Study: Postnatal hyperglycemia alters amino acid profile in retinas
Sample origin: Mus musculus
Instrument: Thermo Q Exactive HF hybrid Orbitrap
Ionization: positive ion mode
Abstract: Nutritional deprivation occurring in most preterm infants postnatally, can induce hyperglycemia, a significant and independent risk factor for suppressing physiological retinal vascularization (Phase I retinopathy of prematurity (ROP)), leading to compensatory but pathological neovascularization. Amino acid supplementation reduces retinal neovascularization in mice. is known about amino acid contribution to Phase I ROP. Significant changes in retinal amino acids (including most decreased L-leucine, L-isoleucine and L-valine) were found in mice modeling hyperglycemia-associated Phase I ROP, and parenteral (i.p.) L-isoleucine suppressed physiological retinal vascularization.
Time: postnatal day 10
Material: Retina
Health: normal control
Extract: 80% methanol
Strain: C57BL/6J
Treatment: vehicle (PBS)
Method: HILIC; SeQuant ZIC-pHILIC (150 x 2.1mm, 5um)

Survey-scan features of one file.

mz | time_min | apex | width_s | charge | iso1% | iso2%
298.1468 | 2.86 | 1.0e5 | 15 | - | - | -
218.1209 | 2.86 | 9.3e4 | 12 | - | - | -
502.2924 | 2.86 | 8.9e4 | 24 | - | - | -
217.1067 | 2.86 | 7.5e4 | 10 | - | - | -
234.1337 | 2.86 | 7.1e4 | 14 | - | - | -
201.1273 | 2.86 | 6.3e4 | 15 | - | - | -
624.2724 | 2.88 | 2.8e5 | 13 | 1 | 48 | 31
251.1273 | 2.88 | 2.8e5 | 10 | - | - | -
369.3513 | 2.88 | 1.7e5 | 17 | 1 | 38 | -
224.1852 | 2.88 | 1.6e5 | 10 | - | - | -
332.0848 | 2.88 | 1.3e5 | 16 | - | - | -
233.1176 | 2.88 | 1.0e5 | 15 | - | - | -
163.1117 | 2.88 | 8.1e4 | 13 | - | - | -
305.1315 | 2.88 | 7.1e4 | 6 | - | - | -
224.1276 | 2.88 | 6.1e4 | 13 | - | - | -
613.3518 | 2.88 | 6.0e4 | 9 | - | - | -
223.1327 | 2.88 | 5.3e4 | 20 | - | - | -
213.0914 | 2.88 | 4.5e4 | 21 | - | - | -
258.1156 | 2.91 | 3.6e5 | 18 | - | - | -
88.0221 | 2.91 | 2.1e5 | 20 | - | - | -
149.0596 | 2.91 | 1.4e5 | 12 | - | - | -
202.1223 | 2.91 | 1.4e5 | 18 | - | - | -
180.1593 | 2.91 | 1.3e5 | 11 | - | - | -
482.3240 | 2.91 | 1.3e5 | 23 | - | - | -
260.1312 | 2.91 | 1.1e5 | 17 | - | - | -
398.2746 | 2.91 | 1.0e5 | 15 | - | - | -
229.1992 | 2.91 | 9.6e4 | 11 | - | - | -
260.1852 | 2.91 | 9.5e4 | 15 | - | - | -
239.0307 | 2.91 | 8.1e4 | 9 | - | - | -
494.3240 | 2.91 | 7.5e4 | 19 | - | - | -
334.0829 | 2.91 | 6.7e4 | 11 | - | - | -
237.8336 | 2.91 | 6.6e4 | 14 | - | - | -
193.1221 | 2.91 | 5.5e4 | 28 | - | - | -
139.1118 | 2.91 | 3.5e4 | 27 | - | - | -
178.0354 | 2.94 | 4.0e5 | 10 | - | - | -
163.1327 | 2.94 | 3.9e5 | 11 | - | - | -
194.1174 | 2.94 | 3.6e5 | 13 | 1 | 10 | -
220.0461 | 2.94 | 2.8e5 | 11 | - | - | -
223.0966 | 2.94 | 2.3e5 | 10 | - | - | -
211.0963 | 2.94 | 1.3e5 | 10 | - | - | -
258.1489 | 2.94 | 1.2e5 | 21 | - | - | -
317.1890 | 2.94 | 1.0e5 | 11 | - | - | -
268.2110 | 2.94 | 9.7e4 | 11 | - | - | -
151.0307 | 2.94 | 9.5e4 | 14 | - | - | -
219.1379 | 2.94 | 8.9e4 | 20 | - | - | -
196.1443 | 2.94 | 8.4e4 | 14 | - | - | -
252.0715 | 2.94 | 8.1e4 | 10 | - | - | -
218.1539 | 2.94 | 6.8e4 | 21 | - | - | -
628.3203 | 2.94 | 6.4e4 | 15 | - | - | -
228.1229 | 2.94 | 6.1e4 | 22 | - | - | -
398.3261 | 2.94 | 6.1e4 | 17 | - | - | -
353.4294 | 2.94 | 5.9e4 | 15 | - | - | -
199.1325 | 2.94 | 5.2e4 | 13 | - | - | -
215.1639 | 2.94 | 5.1e4 | 18 | - | - | -
81.0453 | 2.94 | 5.1e4 | 11 | - | - | -
242.1742 | 2.94 | 4.9e4 | 21 | - | - | -
179.1065 | 2.94 | 4.3e4 | 25 | - | - | -
188.1641 | 2.94 | 4.2e4 | 10 | - | - | -
101.0714 | 2.94 | 4.1e4 | 10 | - | - | -
461.6206 | 2.94 | 4.0e4 | 15 | - | - | -
88.3570 | 2.94 | 3.6e4 | 14 | - | - | -
100.5300 | 2.94 | 3.1e4 | 10 | - | - | -
163.0307 | 2.96 | 1.8e5 | 14 | - | - | -
152.0261 | 2.96 | 1.8e5 | 14 | - | - | -
224.0193 | 2.96 | 1.7e5 | 12 | - | - | -
230.0848 | 2.96 | 1.6e5 | 9 | - | - | -
239.1710 | 2.96 | 1.2e5 | 17 | - | - | -
165.0278 | 2.96 | 8.3e4 | 14 | - | - | -
240.2303 | 2.96 | 6.8e4 | 10 | - | - | -
211.1327 | 2.96 | 5.9e4 | 34 | - | - | -
186.1487 | 2.96 | 4.8e4 | 19 | - | - | -
89.0392 | 2.96 | 4.3e4 | 13 | - | - | -
129.0699 | 2.96 | 3.9e4 | 8 | - | - | -
189.0465 | 2.98 | 1.9e5 | 13 | - | - | -
165.0465 | 2.98 | 1.5e5 | 15 | - | - | -
165.0101 | 2.98 | 1.4e5 | 11 | - | - | -
253.9790 | 2.98 | 1.3e5 | 28 | - | - | -
237.0927 | 2.98 | 8.1e4 | 10 | - | - | -
323.0548 | 2.98 | 7.6e4 | 12 | - | - | -
239.9615 | 2.98 | 7.2e4 | 14 | - | - | -
246.1699 | 2.98 | 6.9e4 | 21 | - | - | -
454.2924 | 2.98 | 6.5e4 | 18 | - | - | -
462.2881 | 2.98 | 6.3e4 | 10 | - | - | -
132.0114 | 2.98 | 6.2e4 | 11 | - | - | -
227.1751 | 2.98 | 5.8e4 | 21 | - | - | -
226.1930 | 2.98 | 5.5e4 | 22 | - | - | -
225.0669 | 2.98 | 5.2e4 | 15 | - | - | -
227.1640 | 2.98 | 5.1e4 | 22 | - | - | -
236.1133 | 2.98 | 4.6e4 | 10 | - | - | -
177.1272 | 2.98 | 4.5e4 | 19 | - | - | -
238.3534 | 2.98 | 4.3e4 | 11 | - | - | -
373.3139 | 2.98 | 4.2e4 | 12 | - | - | -
191.0435 | 2.98 | 4.0e4 | 10 | - | - | -
153.0697 | 2.98 | 3.9e4 | 8 | - | - | -
186.9385 | 2.98 | 3.4e4 | 11 | - | - | -
84.0564 | 2.98 | 3.3e4 | 85 | - | - | -
200.1280 | 2.98 | 3.1e4 | 24 | - | - | -
370.2947 | 3.01 | 1.7e5 | 16 | 1 | 25 | -
222.7887 | 3.01 | 9.9e4 | 19 | - | - | -
190.0497 | 3.01 | 9.5e4 | 31 | - | - | -
89.0715 | 3.01 | 9.4e4 | 13 | - | - | -
468.3084 | 3.01 | 9.4e4 | 12 | - | - | -
238.3648 | 3.01 | 9.3e4 | 15 | - | - | -
216.1955 | 3.01 | 9.0e4 | 17 | - | - | -
237.0862 | 3.01 | 8.5e4 | 15 | - | - | -
214.1568 | 3.01 | 8.4e4 | 9 | - | - | -
237.0908 | 3.01 | 7.8e4 | 14 | - | - | -
241.1539 | 3.01 | 7.5e4 | 39 | - | - | -
360.0602 | 3.01 | 7.1e4 | 9 | - | - | -
220.1445 | 3.01 | 6.5e4 | 12 | - | - | -
208.1331 | 3.01 | 6.1e4 | 18 | - | - | -
325.2221 | 3.01 | 6.1e4 | 10 | - | - | -
128.0620 | 3.01 | 5.9e4 | 9 | - | - | -
195.1377 | 3.01 | 5.8e4 | 22 | - | - | -
313.1755 | 3.01 | 5.7e4 | 34 | - | - | -
461.6247 | 3.01 | 4.5e4 | 9 | - | - | -
115.0540 | 3.01 | 4.3e4 | 11 | - | - | -
904.7897 | 3.01 | 4.2e4 | 14 | - | - | -
145.1334 | 3.01 | 3.9e4 | 7 | - | - | -
140.1068 | 3.01 | 3.7e4 | 7 | - | - | -
217.1006 | 3.03 | 4.0e5 | 11 | 1 | 17 | -
124.0871 | 3.03 | 3.1e5 | 65 | - | - | -
222.1126 | 3.03 | 1.7e5 | 13 | - | - | -
215.0958 | 3.03 | 1.3e5 | 9 | - | - | -
130.0322 | 3.03 | 1.2e5 | 19 | - | - | -
358.9795 | 3.03 | 1.1e5 | 32 | - | - | -
361.9856 | 3.03 | 9.7e4 | 28 | - | - | -
172.1461 | 3.03 | 8.4e4 | 11 | - | - | -
234.1491 | 3.03 | 6.5e4 | 15 | - | - | -
248.0829 | 3.03 | 6.2e4 | 12 | - | - | -
904.7744 | 3.03 | 4.8e4 | 13 | - | - | -
133.8424 | 3.03 | 4.5e4 | 10 | - | - | -
952.3940 | 3.03 | 3.8e4 | 8 | - | - | -
157.0787 | 3.03 | 3.7e4 | 16 | - | - | -
904.5901 | 3.03 | 3.4e4 | 8 | - | - | -
281.0444 | 3.05 | 3.5e5 | 12 | - | - | -
372.3104 | 3.05 | 1.9e5 | 16 | - | - | -
183.1016 | 3.05 | 1.8e5 | 12 | - | - | -
282.0725 | 3.05 | 1.8e5 | 13 | - | - | -
359.9875 | 3.05 | 1.5e5 | 33 | - | - | -
218.1385 | 3.05 | 1.5e5 | 9 | - | - | -
368.2792 | 3.05 | 1.2e5 | 12 | - | - | -
210.0574 | 3.05 | 1.1e5 | 15 | - | - | -
323.2058 | 3.05 | 1.1e5 | 9 | - | - | -
429.1875 | 3.05 | 1.1e5 | 11 | - | - | -
476.3066 | 3.05 | 1.0e5 | 11 | - | - | -
155.1066 | 3.05 | 9.3e4 | 20 | - | - | -
279.1333 | 3.05 | 9.3e4 | 14 | - | - | -
237.1237 | 3.05 | 8.7e4 | 9 | - | - | -
192.1016 | 3.05 | 8.6e4 | 12 | - | - | -
257.1061 | 3.05 | 7.9e4 | 12 | - | - | -
202.0895 | 3.05 | 7.4e4 | 8 | - | - | -
518.3219 | 3.05 | 7.3e4 | 18 | - | - | -
223.0700 | 3.05 | 7.2e4 | 11 | - | - | -
169.1222 | 3.05 | 7.0e4 | 26 | - | - | -
360.9772 | 3.05 | 6.8e4 | 31 | - | - | -
128.0157 | 3.05 | 6.3e4 | 13 | - | - | -
204.1238 | 3.05 | 5.9e4 | 19 | - | - | -
520.3326 | 3.05 | 5.7e4 | 11 | - | - | -
245.1427 | 3.05 | 5.0e4 | 8 | - | - | -
248.1852 | 3.05 | 4.7e4 | 8 | - | - | -
170.1175 | 3.05 | 4.5e4 | 26 | - | - | -
251.1391 | 3.05 | 4.4e4 | 9 | - | - | -
414.3212 | 3.05 | 4.3e4 | 15 | - | - | -
115.4047 | 3.05 | 3.1e4 | 13 | - | - | -
233.1105 | 3.07 | 3.0e5 | 16 | 1 | 18 | -
251.9808 | 3.07 | 2.5e5 | 55 | - | - | -
340.2326 | 3.07 | 1.9e5 | 9 | - | - | -
324.0831 | 3.07 | 1.8e5 | 13 | - | - | -
432.2800 | 3.07 | 1.6e5 | 12 | 1 | 18 | -
171.1904 | 3.07 | 9.7e4 | 7 | - | - | -
217.1182 | 3.07 | 8.2e4 | 9 | - | - | -
202.1800 | 3.07 | 6.3e4 | 56 | - | - | -
213.1045 | 3.07 | 6.3e4 | 7 | - | - | -
213.2170 | 3.07 | 6.1e4 | 11 | - | - | -
283.0403 | 3.07 | 5.1e4 | 9 | - | - | -
204.1380 | 3.07 | 4.9e4 | 14 | - | - | -
104.1074 | 3.07 | 4.3e4 | 19 | - | - | -
285.0511 | 3.07 | 4.1e4 | 8 | - | - | -
195.1125 | 3.07 | 4.0e4 | 8 | - | - | -
371.2281 | 3.07 | 4.0e4 | 11 | - | - | -
170.0964 | 3.07 | 3.8e4 | 9 | - | - | -
226.1801 | 3.09 | 2.6e5 | 9 | - | - | -
211.1228 | 3.09 | 6.1e4 | 16 | - | - | -
279.1700 | 3.09 | 5.3e4 | 8 | - | - | -
187.1328 | 3.09 | 4.8e4 | 9 | - | - | -
211.1440 | 3.09 | 4.7e4 | 15 | - | - | -
115.0757 | 3.09 | 3.6e4 | 27 | - | - | -
151.1117 | 3.09 | 3.3e4 | 24 | - | - | -
115.0869 | 3.09 | 3.0e4 | 9 | - | - | -
344.2791 | 3.12 | 3.5e5 | 15 | 1 | 21 | -
325.1213 | 3.12 | 1.3e5 | 9 | - | - | -
202.1437 | 3.12 | 6.0e4 | 39 | - | - | -
117.0913 | 3.12 | 5.6e4 | 11 | - | - | -
142.1227 | 3.12 | 4.7e4 | 12 | - | - | -
227.1385 | 3.12 | 4.0e4 | 12 | - | - | -
210.1698 | 3.14 | 3.6e5 | 9 | 1 | 9 | -
388.2537 | 3.14 | 2.2e5 | 12 | 1 | 15 | -
136.0869 | 3.14 | 1.0e5 | 9 | - | - | -
209.1170 | 3.14 | 9.3e4 | 12 | - | - | -
